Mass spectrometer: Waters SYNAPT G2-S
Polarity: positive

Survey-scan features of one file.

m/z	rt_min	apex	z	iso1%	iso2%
146.093	0.69	1.4e5	-	-	-
217.130	0.69	1.0e5	-	-	-
267.059	0.69	4.0e4	-	-	-
286.140	0.69	3.5e4	1	13	-
209.056	0.69	3.4e4	1	21	-
231.098	0.69	2.1e4	1	9	-
191.045	0.69	1.4e4	-	-	-
186.088	0.69	1.2e4	-	-	-
155.045	0.69	1.1e4	-	-	-
196.060	0.69	1.0e4	1	11	-
179.045	0.69	9.6e3	-	-	-
158.118	0.71	1.1e6	1	7	-
204.123	0.71	9.6e4	1	8	-
139.050	0.71	8.8e4	-	-	-
314.123	0.71	5.7e4	1	16	-
150.078	0.71	5.0e4	-	-	-
130.086	0.71	3.3e4	1	7	-
169.036	0.71	2.5e4	-	-	-
356.134	0.71	1.6e4	1	19	-
188.103	0.71	1.4e4	-	-	-
138.092	0.71	1.3e4	-	-	-
223.108	0.71	1.2e4	1	14	-
230.125	0.71	1.2e4	-	-	-
121.065	0.71	1.1e4	-	-	-
294.145	0.71	1.0e4	-	-	-
166.072	0.73	1.7e5	-	-	-
123.055	0.73	5.5e4	-	-	-
469.105	0.73	4.3e4	1	18	12
343.161	0.73	2.2e4	1	16	-
283.140	0.73	1.1e4	-	-	-
150.057	0.73	1.1e4	-	-	-
155.082	0.73	9.7e3	-	-	-
301.151	0.75	4.9e4	-	-	-
259.129	0.75	4.4e4	-	-	-
228.098	0.75	3.5e4	-	-	-
133.032	0.75	1.7e4	-	-	-
213.124	0.75	1.7e4	-	-	-
190.119	0.75	1.6e4	-	-	-
418.690	0.76	2.2e4	-	-	-
836.374	0.76	2.2e4	-	-	-
241.130	0.76	1.0e4	-	-	-
229.155	0.78	5.4e4	1	13	-
255.134	0.78	3.4e4	-	-	-
126.091	0.78	1.9e4	-	-	-
182.081	0.78	9.8e3	-	-	-
202.119	0.80	6.4e4	1	8	-
332.134	0.80	2.8e4	-	-	-
126.055	0.80	1.6e4	-	-	-
340.063	0.80	1.4e4	-	-	-
311.038	0.80	9.5e3	-	-	-
113.023	0.80	9.3e3	-	-	-
158.093	0.81	8.5e3	-	-	-
130.050	0.84	1.5e4	1	6	-
136.076	0.88	1.6e4	-	-	-
182.081	0.88	1.5e4	1	10	-
344.134	0.88	1.4e4	-	-	-
170.081	0.88	1.3e4	1	9	-
168.102	0.88	1.3e4	-	-	-
165.055	0.88	1.2e4	-	-	-
123.044	0.88	9.2e3	-	-	-
119.049	0.88	9.1e3	-	-	-
160.108	0.89	1.4e4	1	8	-
235.119	0.89	1.0e4	-	-	-
204.134	0.91	2.9e4	-	-	-
229.129	0.91	1.2e4	-	-	-
241.155	0.91	1.1e4	-	-	-
336.108	0.91	1.0e4	-	-	-
271.140	0.93	4.7e5	1	11	1
181.061	0.93	3.7e5	-	-	-
252.073	0.95	1.3e4	-	-	-
289.150	0.96	1.0e4	-	-	-
248.149	0.98	4.5e4	-	-	-
128.071	0.98	8.7e3	-	-	-
304.103	0.98	8.5e3	1	17	-
202.017	1.00	1.5e4	-	-	-
122.060	1.00	1.5e4	1	6	-
526.126	1.00	9.8e3	1	22	-
174.124	1.01	2.7e5	1	6	-
365.174	1.01	1.1e4	-	-	-
267.134	1.03	1.6e6	1	12	1
268.104	1.03	5.2e4	-	-	-
136.062	1.03	3.8e4	-	-	-
245.161	1.05	1.1e4	1	13	-
326.087	1.07	3.2e4	1	11	-
136.040	1.08	2.0e5	1	7	-
154.050	1.08	6.6e4	-	-	-
152.057	1.08	9.5e3	-	-	-
297.145	1.08	8.4e3	1	17	-
196.097	1.11	1.8e4	-	-	-
185.092	1.11	1.5e4	-	-	-
153.066	1.13	3.0e5	1	6	1
174.124	1.15	6.7e4	1	7	-
343.063	1.18	1.5e4	-	-	-
166.050	1.18	1.4e4	-	-	-
184.060	1.18	9.2e3	-	-	-
276.144	1.20	2.5e4	1	14	2
112.076	1.20	1.5e4	-	-	-
142.086	1.20	1.1e4	-	-	-
257.113	1.23	1.0e4	1	14	-
155.082	1.25	1.7e4	-	-	-
203.082	1.25	1.3e4	-	-	-
275.110	1.27	1.5e4	-	-	-
184.097	1.27	1.1e4	-	-	-
376.742	1.27	9.6e3	-	-	-
218.139	1.27	8.3e3	-	-	-
229.155	1.28	1.0e5	1	11	1
303.112	1.28	1.0e4	-	-	-
140.071	1.30	1.2e4	-	-	-
153.041	1.32	2.5e4	-	-	-
144.066	1.32	1.2e4	-	-	-
338.087	1.33	6.5e4	-	-	-
254.150	1.33	1.7e4	-	-	-
313.139	1.33	1.2e4	-	-	-
295.129	1.33	1.1e4	-	-	-
162.055	1.33	1.1e4	-	-	-
215.049	1.33	1.1e4	-	-	-
166.072	1.35	8.5e4	-	-	-
262.165	1.35	6.1e4	-	-	-
150.091	1.35	2.0e4	-	-	-
285.156	1.38	1.2e5	1	12	-
112.076	1.38	1.6e4	-	-	-
152.057	1.38	1.5e4	-	-	-
239.100	1.38	1.5e4	-	-	-
297.108	1.40	9.1e3	-	-	-
254.102	1.41	3.8e4	1	13	-
245.150	1.41	3.4e4	1	12	-
568.268	1.41	3.1e4	-	-	-
281.149	1.41	1.8e4	-	-	-
132.066	1.41	1.8e4	-	-	-
199.108	1.41	1.6e4	-	-	-
473.176	1.41	1.3e4	-	-	-
302.171	1.41	1.0e4	-	-	-
162.022	1.41	9.8e3	-	-	-
166.086	1.41	9.4e3	1	15	-
127.039	1.43	2.3e5	1	5	-
303.071	1.43	7.8e4	-	-	-
247.129	1.43	1.4e4	-	-	-
181.097	1.43	9.1e3	-	-	-
382.076	1.45	1.9e5	1	14	-
206.045	1.45	6.0e4	-	-	-
126.091	1.45	3.5e4	-	-	-
172.097	1.45	2.9e4	1	10	-
440.213	1.45	1.6e4	-	-	-
253.116	1.45	1.2e4	-	-	-
343.161	1.45	1.1e4	-	-	-
169.097	1.45	1.0e4	-	-	-
285.145	1.45	1.0e4	-	-	-
213.123	1.45	9.4e3	-	-	-
178.050	1.45	8.9e3	-	-	-
120.081	1.47	2.5e4	-	-	-
244.118	1.47	9.6e3	-	-	-
297.145	1.48	2.2e6	1	13	1
192.102	1.48	1.7e4	-	-	-
180.088	1.48	1.5e4	-	-	-
261.123	1.48	1.4e4	-	-	-
255.134	1.48	1.1e4	-	-	-
253.155	1.48	1.1e4	-	-	-
541.260	1.48	9.2e3	1	26	-
202.107	1.50	6.7e4	-	-	-
184.097	1.50	3.8e4	-	-	-
242.100	1.50	3.2e4	-	-	-
189.087	1.50	1.7e4	-	-	-
202.053	1.50	1.3e4	-	-	-
243.134	1.50	1.2e4	-	-	-
116.070	1.50	1.1e4	-	-	-
268.118	1.52	8.4e3	-	-	-
279.134	1.53	4.9e4	1	15	-
132.065	1.53	1.6e4	-	-	-
273.144	1.53	1.0e4	-	-	-
198.112	1.53	8.5e3	-	-	-
227.139	1.53	8.3e3	-	-	-
226.107	1.55	6.8e4	1	11	-
325.139	1.55	6.4e4	-	-	-
154.050	1.55	1.2e4	-	-	-
129.055	1.55	1.1e4	-	-	-
206.045	1.57	8.1e5	1	9	-
311.160	1.57	1.8e5	-	-	-
178.050	1.57	1.4e5	-	-	-
188.034	1.57	1.2e5	-	-	-
160.039	1.57	8.0e4	-	-	-
751.380	1.57	1.8e4	-	-	-
626.313	1.57	9.3e3	-	-	-
298.097	1.59	6.8e4	-	-	-
247.129	1.59	2.6e4	1	9	17
232.154	1.59	1.4e4	-	-	-
201.123	1.59	1.4e4	-	-	-
132.045	1.59	1.2e4	-	-	-
174.058	1.59	1.0e4	-	-	-
229.154	1.60	1.6e4	1	17	-
204.069	1.60	1.5e4	-	-	-
186.058	1.60	1.4e4	-	-	-
269.149	1.60	9.5e3	-	-	-
417.718	1.60	8.9e3	2	56	-
325.088	1.60	8.4e3	-	-	-
240.123	1.62	3.3e4	-	-	-
188.071	1.62	1.6e4	-	-	-
304.150	1.62	1.5e4	-	-	-
382.149	1.62	1.4e4	-	-	-
190.086	1.62	9.4e3	-	-	-
610.318	1.65	1.6e4	-	-	-
190.050	1.67	3.1e5	-	-	-
144.044	1.67	5.5e4	1	10	-
172.039	1.67	5.1e4	-	-	-
326.087	1.67	2.8e4	-	-	-
150.055	1.67	2.3e4	-	-	-
253.154	1.67	1.9e4	-	-	-
156.102	1.67	1.2e4	-	-	-
281.113	1.68	1.7e4	-	-	-
231.170	1.68	9.4e3	-	-	-
209.128	1.68	8.8e3	-	-	-
145.087	1.70	1.9e4	-	-	-
244.154	1.70	1.8e4	-	-	-
175.126	1.70	1.8e4	-	-	-
585.287	1.70	1.4e4	-	-	-
210.112	1.70	1.2e4	-	-	-
329.110	1.72	1.5e4	-	-	-
154.086	1.72	9.5e3	-	-	-
316.175	1.72	8.7e3	-	-	-
338.087	1.73	9.9e5	1	14	2
162.055	1.73	2.9e5	1	8	-
346.222	1.73	2.7e4	-	-	-
362.217	1.73	2.5e4	-	-	-
272.093	1.75	9.1e3	-	-	-
147.044	1.79	2.6e4	-	-	-
179.070	1.79	9.7e3	-	-	-
239.139	1.80	5.3e4	-	-	-
134.097	1.80	2.6e4	-	-	-
197.128	1.80	1.4e4	-	-	-
208.097	1.80	1.3e4	-	-	-
236.092	1.80	8.9e3	-	-	-
377.145	1.82	1.0e5	1	18	3
489.780	1.82	1.7e4	-	-	-
227.128	1.82	1.6e4	-	-	-
168.113	1.82	1.4e4	-	-	-
411.162	1.82	1.3e4	1	18	-
217.097	1.82	1.1e4	1	14	-
209.117	1.82	1.1e4	1	13	-
263.102	1.84	1.7e4	-	-	-
234.149	1.84	1.5e4	-	-	-
134.060	1.84	1.4e4	1	8	-
157.076	1.84	1.2e4	-	-	-
203.082	1.84	1.0e4	1	18	-
245.092	1.84	9.8e3	-	-	-
366.155	1.87	2.4e5	-	-	-
164.071	1.87	1.2e5	-	-	-
190.123	1.87	2.5e4	-	-	-
350.123	1.87	1.6e4	-	-	-
118.065	1.89	6.6e4	-	-	-
643.844	1.89	3.9e4	2	67	-
105.034	1.89	3.4e4	-	-	-
263.139	1.89	2.5e4	1	16	3
116.071	1.89	8.4e3	-	-	-
188.074	1.92	4.8e5	-	-	-
226.144	1.92	1.6e5	-	-	-
180.138	1.92	2.5e4	-	-	-
109.101	1.92	2.1e4	-	-	-
170.081	1.92	1.2e4	-	-	-
151.112	1.92	1.1e4	-	-	-
123.117	1.92	1.0e4	-	-	-
279.134	1.93	7.8e4	-	-	-
237.123	1.93	5.6e4	-	-	-
251.139	1.93	2.1e4	-	-	-
191.117	1.93	1.5e4	-	-	-
192.102	1.93	1.5e4	-	-	-
350.101	1.97	9.6e4	-	-	-
497.132	1.97	6.5e4	-	-	-
453.143	1.97	5.6e4	-	-	-
275.069	1.97	4.3e4	-	-	-
422.101	1.97	3.7e4	-	-	-
475.124	1.97	2.4e4	-	-	-
197.117	1.99	1.2e4	-	-	-
285.124	1.99	1.0e4	1	22	-
162.055	1.99	8.2e3	-	-	-
226.144	2.00	1.7e5	1	12	-
180.138	2.00	2.5e4	-	-	-
444.160	2.00	2.4e4	-	-	-
170.081	2.00	1.1e4	-	-	-
158.081	2.00	8.5e3	-	-	-
428.188	2.02	9.7e4	1	17	-
109.101	2.02	2.1e4	-	-	-
234.149	2.02	1.2e4	-	-	-
151.112	2.02	1.2e4	-	-	-
123.117	2.02	9.4e3	-	-	-
208.133	2.02	9.2e3	-	-	-
629.821	2.04	2.4e5	2	64	-
172.097	2.05	8.1e4	1	9	-
635.668	2.05	2.4e4	3	96	-
251.139	2.05	1.5e4	1	13	-
242.139	2.07	1.1e4	1	18	-
257.081	2.09	6.9e4	1	14	-
433.112	2.09	3.6e4	-	-	-
146.060	2.09	2.2e4	-	-	-
216.063	2.09	1.1e4	-	-	-
225.110	2.11	1.5e4	-	-	-
180.102	2.12	2.9e4	-	-	-
208.097	2.12	1.4e4	-	-	-
440.188	2.12	1.2e4	-	-	-
584.982	2.14	8.3e4	3	95	-
438.989	2.14	2.0e4	2	51	-
439.239	2.14	1.9e4	-	-	-
876.971	2.14	1.7e4	2	91	-
182.129	2.16	2.7e4	-	-	-
170.096	2.16	1.0e4	-	-	-
172.097	2.19	1.1e4	-	-	-
165.127	2.19	8.3e3	-	-	-
431.097	2.20	2.5e4	-	-	-
297.144	2.20	2.1e4	1	16	6
319.126	2.20	2.1e4	-	-	-
255.065	2.20	1.5e4	-	-	-
316.212	2.20	1.2e4	-	-	-
238.105	2.22	2.4e4	1	12	-
216.123	2.22	2.1e4	-	-	-
507.812	2.25	1.4e4	-	-	-
736.373	2.27	1.0e4	3	122	-
130.065	2.31	1.4e5	1	9	-
255.074	2.31	2.0e4	-	-	-
182.129	2.32	1.2e5	1	9	1
257.081	2.36	9.3e4	1	14	-
455.094	2.36	1.1e4	1	22	-
433.112	2.36	8.7e3	-	-	-
376.149	2.36	8.6e3	-	-	-
226.144	2.41	8.8e4	1	12	-
248.126	2.41	5.0e4	1	11	-
266.136	2.41	4.3e4	1	12	-
208.094	2.41	3.1e4	-	-	-
180.138	2.41	1.6e4	-	-	-
186.112	2.41	1.5e4	-	-	-
109.101	2.41	1.4e4	1	9	-
270.079	2.43	8.8e3	1	16	-
447.091	2.45	1.0e5	1	20	-
271.060	2.45	5.3e4	-	-	-
344.206	2.47	4.7e4	-	-	-
264.120	2.47	1.1e4	1	14	-
316.212	2.49	5.7e4	1	17	-
252.121	2.54	1.1e5	1	10	-
230.139	2.54	8.5e4	1	12	-
373.146	2.54	3.1e4	1	13	-
212.128	2.54	2.2e4	1	11	-
385.164	2.54	2.0e4	-	-	-
273.076	2.54	1.1e4	-	-	-
157.122	2.54	1.1e4	-	-	-
614.207	2.54	8.6e3	-	-	-
316.212	2.57	9.2e4	1	15	2
264.121	2.57	9.3e3	-	-	-
226.144	2.59	1.4e4	1	16	-
260.186	2.63	9.5e3	-	-	-
266.136	2.66	3.1e4	-	-	-
239.139	2.66	2.2e4	1	11	-
305.111	2.66	1.3e4	-	-	-
244.154	2.66	1.3e4	-	-	-
134.097	2.66	1.2e4	-	-	-
123.117	2.66	1.1e4	1	10	-
169.122	2.66	8.3e3	-	-	-
271.060	2.68	1.6e4	-	-	-
264.121	2.68	1.1e4	1	12	-
650.844	2.74	5.5e4	2	63	-
191.118	2.74	1.0e4	1	15	-
289.116	2.76	2.7e4	1	12	3
252.159	2.76	9.4e3	1	18	-
689.808	2.76	8.4e3	2	69	-
230.079	2.77	2.6e4	-	-	-
105.070	2.77	1.2e4	-	-	-
344.243	2.77	1.1e4	1	20	-
208.097	2.77	9.3e3	-	-	-
133.065	2.77	8.6e3	1	13	-
220.064	2.79	3.6e4	1	10	6
346.222	2.79	1.6e4	1	17	-
267.138	2.79	1.3e4	-	-	-
145.991	2.79	1.1e4	-	-	-
863.425	2.83	3.6e4	1	42	-
175.148	2.83	9.9e3	-	-	-
656.296	2.88	1.9e4	2	62	-
309.144	2.88	1.8e4	1	16	-
177.164	2.91	2.2e4	1	16	-
411.198	2.91	1.9e4	-	-	-
186.112	2.99	1.9e4	1	10	-
240.121	3.01	1.1e4	-	-	-
264.121	3.03	1.3e4	1	15	-
200.128	3.03	1.0e4	-	-	-
436.159	3.06	3.5e4	1	25	-
243.102	3.06	2.8e4	1	14	-
251.162	3.06	2.5e4	1	14	-
237.149	3.06	1.5e4	1	16	-
383.112	3.06	8.8e3	-	-	-
441.115	3.08	1.8e4	1	23	-
131.049	3.10	2.0e5	1	8	-
103.054	3.10	9.6e4	1	8	-
228.063	3.10	4.3e4	1	10	-
654.175	3.10	2.2e4	-	-	-
449.102	3.10	2.0e4	1	20	-
435.113	3.10	1.9e4	1	20	4
118.065	3.10	8.5e3	-	-	-
255.065	3.11	3.8e4	1	14	2
297.144	3.15	3.5e4	1	14	-
319.126	3.15	1.4e4	-	-	-
243.102	3.18	7.4e4	1	12	-
383.112	3.18	5.4e4	1	20	3
436.160	3.18	5.3e4	1	21	4
441.115	3.18	3.2e4	1	22	3
308.104	3.18	1.7e4	-	-	-
